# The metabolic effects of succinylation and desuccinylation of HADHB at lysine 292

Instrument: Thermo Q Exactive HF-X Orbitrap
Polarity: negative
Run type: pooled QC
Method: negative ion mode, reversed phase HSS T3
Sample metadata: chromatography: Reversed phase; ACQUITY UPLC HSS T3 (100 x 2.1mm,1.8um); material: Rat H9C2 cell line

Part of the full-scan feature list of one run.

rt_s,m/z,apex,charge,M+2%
236,451.0238,8.1e5,-,-
236,324.0912,7.5e5,-,-
236,152.0016,6.4e5,-,-
236,195.0650,5.1e5,-,-
236,282.2513,4.7e5,-,-
237,343.0871,5.7e6,1,38
237,405.0876,3.6e6,1,-
237,365.0711,3.0e6,-,-
237,427.0709,1.6e6,-,-
237,530.1252,1.1e6,-,-
237,201.1127,9.9e5,-,-
237,376.0331,9.0e5,-,-
237,261.9610,6.0e5,-,-
237,83.0351,4.7e5,-,-
237,144.0291,4.7e5,-,-
237,229.1467,4.4e5,-,-
238,389.1152,3.1e6,1,-
238,237.0758,2.0e6,-,-
238,432.1801,1.5e6,-,-
238,233.0921,1.2e6,-,-
238,470.1595,1.1e6,-,-
238,367.0678,9.5e5,-,-
238,231.1236,8.1e5,-,-
238,370.1074,6.8e5,-,-
238,134.0236,5.6e5,-,-
238,434.9823,4.6e5,-,-
238,471.1182,4.4e5,-,-
239,266.0870,7.6e5,-,-
239,518.2155,6.8e5,-,-
239,432.9869,5.9e5,-,-
239,195.1017,5.3e5,-,-
239,242.1753,4.9e5,-,-
239,871.9303,9.8e5,2,-
239,667.3161,7.4e5,2,-
239,188.1073,7.2e5,-,-
239,133.9437,4.6e5,-,-
239,280.9803,4.4e5,-,-
240,136.0987,5.8e5,-,-
240,79.9564,4.5e5,-,-
241,375.0314,3.7e6,-,-
